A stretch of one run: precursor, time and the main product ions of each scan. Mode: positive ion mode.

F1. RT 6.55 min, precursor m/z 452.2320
MODERATE (5-30%): m/z 228.053 284.076 390.267 306.132 136.003 184.063 302.088 246.067 137.008 229.062 146.998 279.090 275.118 240.047 194.044 288.070 377.235 172.029 187.998 284.138 171.986 202.081 211.045 214.079 360.187 164.036
MAJOR (30-100%): m/z 452.232 210.041

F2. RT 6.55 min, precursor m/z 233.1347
MAJOR (30-100%): m/z 222.129 215.120 233.136 154.016 195.110 221.125 124.002 144.088 172.029 216.140 205.097 224.107 231.136 144.107 213.122 159.048 178.050 199.103 202.193 109.106 204.116 138.023 191.144 224.135 106.000 212.893 213.049 109.062

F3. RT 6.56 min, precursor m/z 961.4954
MODERATE (5-30%): m/z 226.947 158.964 391.267 595.226 410.171 588.208 776.287 222.121 597.398 459.249 492.238 488.246 288.926 260.930 513.112 328.046 595.327 312.131 757.531 460.728 548.917 559.925 318.087 460.258 580.359
MAJOR (30-100%): m/z 390.262 594.233 458.240

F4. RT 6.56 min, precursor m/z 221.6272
MAJOR (30-100%): m/z 204.119 213.124 154.020 188.020 137.062 182.083 207.188 211.774 142.002 176.982 167.035 200.056 208.045 159.113 172.036 199.115 179.992 182.989 208.991 210.117

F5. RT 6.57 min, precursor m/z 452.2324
MODERATE (5-30%): m/z 302.092 210.043 246.065 228.053 256.089 136.005 306.133 450.273 390.267 184.064 198.038 285.086 303.108 182.048 434.220 397.756 261.120 415.231 381.322 284.082 209.135 227.136 380.207 277.256 270.079 200.060 252.050
MAJOR (30-100%): m/z 452.233

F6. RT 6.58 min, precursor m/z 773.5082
MINOR (0-5%): m/z 250.117 166.083 405.277 409.455 170.996 158.970 583.366 397.161 222.113 276.143 425.727 593.912 256.090 345.275 409.244 645.346 758.327 109.065 339.213
MODERATE (5-30%): m/z 407.237 404.236 405.239 391.261 410.249 408.234
MAJOR (30-100%): m/z 406.235 390.261 771.486

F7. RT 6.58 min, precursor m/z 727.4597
MODERATE (5-30%): m/z 226.950 121.994 391.270 570.882 199.090 392.257 166.086 398.840 328.952 360.211 379.125 220.939 641.355 123.078 222.105 359.221 362.227 612.190 362.315 392.073 307.190 365.169 403.177 357.166 488.256 634.431
MAJOR (30-100%): m/z 727.461 390.263

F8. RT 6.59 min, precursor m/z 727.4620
MODERATE (5-30%): m/z 361.231 571.271 361.277 391.257 288.925 539.908 724.168 363.133 363.250 166.083 358.245 165.126 362.924 447.222 594.216 161.090 356.944 378.748 404.976 488.224 556.361 220.940 469.221 585.390 327.149 556.755
MAJOR (30-100%): m/z 727.461 390.260

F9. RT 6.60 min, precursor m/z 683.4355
MINOR (0-5%): m/z 317.206 610.182 306.133 356.180 306.161 222.111 458.232 223.113 450.203 540.227 366.261 319.150 194.116 408.653 254.123 315.227 362.727
MODERATE (5-30%): m/z 391.263 166.083 316.198 166.110 458.032 597.337 321.254 419.169 319.245
MAJOR (30-100%): m/z 390.263 683.434

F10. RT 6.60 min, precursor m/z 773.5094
MODERATE (5-30%): m/z 391.263 404.237 408.236 276.119 339.188 526.836 409.370 405.242 471.301 220.933 406.066 406.732 407.312 476.197 578.271 187.123 505.794 295.139 301.146 578.998 329.060 376.266 405.302 171.118
MAJOR (30-100%): m/z 406.236 771.485 407.241 390.263

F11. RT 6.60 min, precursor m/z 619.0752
MODERATE (5-30%): m/z 250.102 166.084 362.230 515.576 280.106 548.320 222.109 619.076 121.067 147.076 218.111 251.109 284.154 342.219 128.062 197.042 207.096 250.179 341.159 435.170 489.324 342.278 393.010 545.016 558.391 191.141
MAJOR (30-100%): m/z 390.262 391.266

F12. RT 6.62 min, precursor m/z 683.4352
MINOR (0-5%): m/z 406.232 378.790 260.123 366.150 441.411 331.148 329.175 316.159 607.117 565.164 680.359 219.061 244.128 398.096 229.152 318.172 253.102 365.164 597.319 405.685 245.114 514.198
MODERATE (5-30%): m/z 391.262 166.084 315.220 222.112
MAJOR (30-100%): m/z 683.432 390.260

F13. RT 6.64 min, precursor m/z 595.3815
MINOR (0-5%): m/z 184.127 509.270 516.168 321.250 186.190 428.865 259.177 372.411 158.965 369.245 307.133 134.096 197.120 522.277 579.357 166.081 171.066 171.095 222.112 327.228 350.154 430.226 433.224 578.729 391.257
MODERATE (5-30%): m/z 390.257 226.948
MAJOR (30-100%): m/z 595.380

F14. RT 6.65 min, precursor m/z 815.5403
MODERATE (5-30%): m/z 362.231 450.274 452.226 182.080 302.087 250.102 344.219 228.123 391.262 444.310 409.164 451.285 389.234 318.122 154.082 749.455 437.202 363.227 364.233 681.249 251.112 691.394 95.052 302.141 222.110
MAJOR (30-100%): m/z 448.264 449.270 390.258

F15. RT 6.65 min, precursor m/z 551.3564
MODERATE (5-30%): m/z 394.135 181.077 297.115 268.115 302.087 333.196 387.760 390.264 465.244 139.040 514.347 105.075 303.086 388.250 436.253 351.213 233.088 261.093 467.072 163.066 259.113 284.084 506.805 59.052 179.106 185.073 387.251
MAJOR (30-100%): m/z 551.354

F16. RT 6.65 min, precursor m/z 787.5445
MODERATE (5-30%): m/z 391.264 421.281 421.232 656.265 475.284 197.134 420.186 166.081 546.331 411.195 421.188 652.365 221.110 419.275 389.247 376.261 461.723 579.271 270.068 288.167 187.068 251.112 301.094 336.952
MAJOR (30-100%): m/z 420.269 419.179 390.260 374.264

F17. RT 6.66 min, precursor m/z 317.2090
MINOR (0-5%): m/z 151.096 315.197 269.155 187.147 163.137 209.039 297.152 236.176 252.115 280.218 133.078 280.159 294.130 315.134 248.974 274.138 246.153 254.174 271.151 277.082 169.101 199.069 275.161 137.129 239.033 301.218 128.064
MAJOR (30-100%): m/z 317.207

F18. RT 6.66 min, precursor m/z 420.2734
MODERATE (5-30%): m/z 166.080 375.269 351.178 123.044 144.043 154.126 221.099 294.137 317.185 350.880 372.283 293.199 404.262 315.677 329.099 334.224 163.213 352.182 304.112 331.037 359.220 399.244 403.287 167.091 331.189 266.088 266.157
MAJOR (30-100%): m/z 420.271

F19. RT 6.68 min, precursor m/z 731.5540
MINOR (0-5%): m/z 228.059 394.142 205.084 577.322 365.286 420.297 193.144 362.366 622.717 574.742 207.173 249.157 650.322 228.116 729.332
MODERATE (5-30%): m/z 364.280 391.263 350.268 222.104 392.267 728.451 362.241 262.180 179.185 235.125 142.085 205.149
MAJOR (30-100%): m/z 390.259

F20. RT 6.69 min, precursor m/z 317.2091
MINOR (0-5%): m/z 250.104 219.135 315.223 280.092 294.704 156.099 158.927 207.230 301.218 96.042 283.202 97.067 151.101 200.059 223.068 246.041 256.078 298.309 301.266 308.148 285.148 178.143 178.164 184.064 238.064 169.052 212.083
MAJOR (30-100%): m/z 317.209

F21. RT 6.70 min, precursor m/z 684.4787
MINOR (0-5%): m/z 320.253 307.262 324.221 390.180 344.220 318.218 317.177 350.273 351.059 167.098 406.234 500.017 498.496 671.392 553.341 258.101 333.202 602.853 431.293 681.413 215.114 341.257 133.069
MODERATE (5-30%): m/z 166.084 222.109 392.265
MAJOR (30-100%): m/z 390.260 391.264

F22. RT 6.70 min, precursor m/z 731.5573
MINOR (0-5%): m/z 363.197 729.452 502.839 365.141 369.248 319.234 266.092 349.286 351.273 357.044 315.193 391.336 420.272 167.080 195.113 285.040 361.268 495.258 176.069 263.177
MODERATE (5-30%): m/z 364.282 350.265 166.084 222.110 262.179 392.262
MAJOR (30-100%): m/z 390.259 391.264

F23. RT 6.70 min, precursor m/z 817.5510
MODERATE (5-30%): m/z 344.217 302.086 250.106 362.226 284.078 154.084 452.227 437.191 451.277 391.264 453.227 246.072 367.182 391.133 306.129 138.051 228.058 467.204 748.055 268.141 538.326 303.138 419.168 164.061
MAJOR (30-100%): m/z 448.266 390.260 450.276 449.272

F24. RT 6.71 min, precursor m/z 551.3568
MINOR (0-5%): m/z 465.244 274.152 293.194 402.784 351.691 387.255 95.048 277.143 280.096 507.990 509.988 537.990 243.122 350.265 528.678 134.952 469.234 141.049 452.246 534.405 269.081 302.879 495.356 216.100 257.153 320.203 96.050
MAJOR (30-100%): m/z 551.355

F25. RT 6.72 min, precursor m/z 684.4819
MINOR (0-5%): m/z 391.433 317.211 176.069 437.173 350.889 390.347 251.093 311.129 628.907 204.095 346.270 341.222 356.203 392.267 635.061 319.170 507.223 175.062 167.084 183.115 642.158 205.187 390.143
MODERATE (5-30%): m/z 391.263 222.107 166.084 319.221
MAJOR (30-100%): m/z 390.261

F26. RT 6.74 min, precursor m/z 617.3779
MODERATE (5-30%): m/z 306.154 251.093 449.034 365.073 378.818 216.023 361.901 615.375 390.368 404.236 386.801 388.258 223.113 286.178 221.134 365.400 392.269 319.164 347.274 520.209 596.401 251.147 498.227 249.160 597.286
MAJOR (30-100%): m/z 390.260 391.261 250.103

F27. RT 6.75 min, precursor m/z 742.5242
MINOR (0-5%): m/z 377.255 375.309 378.262 431.160 316.064 166.081 229.167 374.754 738.499 740.390 379.744 373.145 450.900 647.141 198.040 445.279 226.955 341.259 374.288
MODERATE (5-30%): m/z 390.262 346.274 391.267 406.234 560.754 115.058 256.079
MAJOR (30-100%): m/z 375.250 376.254

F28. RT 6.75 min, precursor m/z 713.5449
MODERATE (5-30%): m/z 392.277 375.244 376.240 317.209 342.270 222.114 122.068 169.125 207.096 277.182 283.189 122.105 341.264 343.225 522.259 671.795 689.319 349.293 665.214 368.084 597.817 347.141 442.010 304.123
MAJOR (30-100%): m/z 390.260 346.273 347.275 391.262

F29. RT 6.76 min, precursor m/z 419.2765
MODERATE (5-30%): m/z 221.100 166.082 306.136 387.249 388.246 297.276 239.122 163.069 283.088 319.226 320.163 144.081 274.165 317.165 380.198 167.081 148.979 222.112 363.178 286.056 293.132 171.074 306.185 209.128 320.213 333.164 163.990
MAJOR (30-100%): m/z 419.276

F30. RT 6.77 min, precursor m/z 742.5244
MINOR (0-5%): m/z 343.269 444.800 424.138 354.679 385.197 273.118 268.044 328.194 177.819 340.175 378.260 225.204 372.250 447.121 306.871 392.269 147.888 274.228 357.048 269.136 346.268 702.069 312.180
MODERATE (5-30%): m/z 390.260 391.278 377.260
MAJOR (30-100%): m/z 375.250 376.253

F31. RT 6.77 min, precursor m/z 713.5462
MODERATE (5-30%): m/z 375.251 347.271 378.264 180.047 348.285 376.252 711.415 379.453 166.079 695.335 369.142 337.171 231.145 319.235 451.274 346.395 571.394 615.202 711.373 392.268 153.068 486.866 116.923 501.194 189.088
MAJOR (30-100%): m/z 390.260 346.271 391.262

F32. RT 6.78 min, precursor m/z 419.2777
MINOR (0-5%): m/z 401.731 154.082 205.156 213.088 274.110 135.114 155.070 221.100 121.043 237.746 244.032 194.136 223.119 266.154 359.233 336.197 167.086 251.071 317.201 324.692 334.173 140.952 253.119
MODERATE (5-30%): m/z 266.101 166.084 222.107 333.164
MAJOR (30-100%): m/z 419.278

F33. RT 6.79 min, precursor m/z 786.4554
MINOR (0-5%): m/z 422.296 486.981 421.233 391.206 512.319 253.097 164.067 266.103 321.237 727.440 97.942 211.791 290.134 321.208 420.184 782.519 220.097 337.146 222.109 390.332
MODERATE (5-30%): m/z 391.265 420.235 419.276 420.276 392.266 166.083 419.183
MAJOR (30-100%): m/z 390.262

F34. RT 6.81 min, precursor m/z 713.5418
MODERATE (5-30%): m/z 350.155 249.145 348.281 391.264 347.271 376.254 513.081 294.241 711.925 602.293 185.055 339.192 349.180 170.126 346.348 389.770 223.110 226.956 286.707 661.964 256.077 366.273 416.180 183.078 188.050
MAJOR (30-100%): m/z 390.263 346.272 375.253

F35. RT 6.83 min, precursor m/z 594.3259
MINOR (0-5%): m/z 480.208 576.314 226.949 336.141 592.309 339.158 592.278 391.265 392.168 364.272 337.146 250.101 394.184 577.319 591.371 432.198 403.264 577.362 483.499 227.786
MODERATE (5-30%): m/z 479.208 338.156 295.113 241.104 176.069 390.259
MAJOR (30-100%): m/z 594.324 478.204

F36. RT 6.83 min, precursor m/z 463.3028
MINOR (0-5%): m/z 250.097 251.093 387.831 186.087 453.947 211.148 391.228 443.651 188.012 201.125 428.877 461.210 166.053 216.093 258.054 394.317 217.159 335.128 306.129 345.766
MODERATE (5-30%): m/z 337.161 392.265 234.150 168.034 371.026 461.069 274.168
MAJOR (30-100%): m/z 463.301

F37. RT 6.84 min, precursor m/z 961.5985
MINOR (0-5%): m/z 368.183 176.074
MODERATE (5-30%): m/z 595.326 390.262 596.333 596.323 480.211 338.166 433.202 591.362 594.441 589.335 295.112 594.237 840.207 491.188 577.309 291.175 530.313 709.058 241.108 350.818 556.135 369.084 449.206
MAJOR (30-100%): m/z 594.325 478.203 479.206

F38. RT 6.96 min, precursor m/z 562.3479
MINOR (0-5%): m/z 500.167 149.069 418.290 542.784 437.827 182.156 277.077 288.939 424.332 432.252 308.908 336.821 353.207 449.262 336.171 421.173 432.840 472.197 228.075 307.207
MODERATE (5-30%): m/z 405.236 336.200 291.173 250.145 335.189 263.127 210.143
MAJOR (30-100%): m/z 562.345

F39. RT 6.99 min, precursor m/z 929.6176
MODERATE (5-30%): m/z 564.360 390.255 299.715 700.749 356.914 632.103 796.122 925.521 563.403 575.156 712.260 851.753 187.116 363.103 369.212 390.054 391.262 565.356 226.965 319.158 430.913 573.306 212.041 285.092 260.773 392.271
MAJOR (30-100%): m/z 562.348 563.352

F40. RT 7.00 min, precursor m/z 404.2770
MINOR (0-5%): m/z 164.029 234.151 235.817 265.133 284.038 327.154 392.806 177.164 236.126 311.176 344.248 365.683 180.101 194.078 274.891 176.071 266.038 294.070 206.129 331.184 341.215 343.233
MODERATE (5-30%): m/z 236.091 180.065 361.247 402.271 344.217
MAJOR (30-100%): m/z 404.276

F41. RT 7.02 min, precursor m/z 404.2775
MINOR (0-5%): m/z 180.097 236.125 194.075 247.166 287.911 303.152 115.058 77.027 185.136 356.898 312.124 387.243 221.102 315.109 387.196 346.166 290.127 125.099 323.133 402.271 362.235 378.864 385.240 345.225 389.699 401.316
MODERATE (5-30%): m/z 344.219
MAJOR (30-100%): m/z 404.275

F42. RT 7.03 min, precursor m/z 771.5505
MODERATE (5-30%): m/z 405.276 391.263 406.280 406.233 362.219 769.458 344.219 166.097 341.181 584.803 407.306 591.289 158.965 680.266 288.948 252.179 259.148 771.542 644.172 431.285 468.855 625.752 236.121 272.093 310.263 520.777
MAJOR (30-100%): m/z 390.263 404.277

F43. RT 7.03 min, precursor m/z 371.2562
MINOR (0-5%): m/z 98.096 109.097 250.173 273.112 189.166 295.246 304.224 220.079 217.051 369.385 199.997
MODERATE (5-30%): m/z 142.085 352.271 144.099 369.260 270.315 371.254 143.089 208.178 173.139 165.165 258.290 314.099 112.089 123.082 226.182
MAJOR (30-100%): m/z 351.272 350.268

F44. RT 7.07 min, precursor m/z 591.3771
MINOR (0-5%): m/z 589.347 588.417 336.139 534.289 226.955 241.100 478.199 573.362 336.298 281.106 223.096 496.321 576.311 385.686 222.075
MODERATE (5-30%): m/z 494.323 338.157 440.189 423.184 339.161 495.331 455.177 295.114 355.284 155.084 390.265
MAJOR (30-100%): m/z 591.376 422.178

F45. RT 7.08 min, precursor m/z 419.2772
MODERATE (5-30%): m/z 151.117 247.097 313.186 398.243 406.142 390.146 258.133 399.829 338.152 222.112 239.165 257.188 380.194 413.184 144.100 364.658 158.965 416.232 342.878 299.142 320.908 328.233 165.088 417.312 141.068 306.123
MAJOR (30-100%): m/z 419.277 417.251

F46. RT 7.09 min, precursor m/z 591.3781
MINOR (0-5%): m/z 336.142 408.160 176.068 478.200 495.327 138.051 365.143 394.180 223.085 222.073 339.163 455.222 441.186 390.253 393.223 589.350 404.172 575.368 254.123
MODERATE (5-30%): m/z 338.157 455.175 494.326 423.181 295.114 440.187 241.104
MAJOR (30-100%): m/z 591.377 422.177

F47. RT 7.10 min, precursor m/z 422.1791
MINOR (0-5%): m/z 154.084 177.008 235.129 307.126 251.112 306.202 356.286 238.154 404.319 405.272 419.172 291.114 271.263 191.111 308.911 337.888 369.761 354.192 266.128
MODERATE (5-30%): m/z 420.274 222.074 419.273 355.284 313.200 400.216 380.671 189.776
MAJOR (30-100%): m/z 422.177

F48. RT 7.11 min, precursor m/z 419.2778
MODERATE (5-30%): m/z 317.094 323.151 256.180 257.181 98.975 261.177 367.831 163.107 140.143 214.916 232.066 226.122 361.257 240.923 266.092 301.349 323.201 223.074 371.259 222.103
MAJOR (30-100%): m/z 419.275 417.246 222.078 389.261 304.241 136.068 273.177 319.224

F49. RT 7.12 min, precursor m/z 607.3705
MINOR (0-5%): m/z 157.066 433.316 564.361 512.310 222.168 357.131 391.268 121.122 354.140 409.205 460.331 217.107 423.164
MODERATE (5-30%): m/z 510.322 605.416 438.147 393.156 528.271 511.357 269.111 499.303 360.853 351.721 164.067 396.233 511.304 226.950
MAJOR (30-100%): m/z 607.370

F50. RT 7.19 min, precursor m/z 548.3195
MINOR (0-5%): m/z 162.115 476.300 461.194 181.050 275.740 324.144 426.861 195.083 433.221 199.033 93.045 164.146 225.797 414.691 469.226 284.722 430.112 454.839 303.146 410.817 506.982
MODERATE (5-30%): m/z 308.146 380.162 344.219 362.229 458.293 478.746
MAJOR (30-100%): m/z 548.321

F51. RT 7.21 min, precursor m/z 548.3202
MINOR (0-5%): m/z 194.079 380.168 477.295 362.231 345.225 252.117 529.372 464.180 346.218 514.723 263.131 546.342 155.060 195.086 473.296 309.147 370.777 511.333 530.296 289.067 109.102 209.074
MODERATE (5-30%): m/z 308.147 344.220 476.296 324.145 458.293
MAJOR (30-100%): m/z 548.320

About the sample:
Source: Cyanobacteria
Acquired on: maXis
Study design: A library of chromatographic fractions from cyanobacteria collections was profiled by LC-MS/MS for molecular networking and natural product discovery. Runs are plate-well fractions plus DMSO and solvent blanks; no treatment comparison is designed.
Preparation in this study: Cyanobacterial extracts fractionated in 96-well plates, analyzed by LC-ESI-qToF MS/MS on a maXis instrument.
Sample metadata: method: LC-ESI-qToF MS/MS, maXis
Title: Cyanobacteria
MassIVE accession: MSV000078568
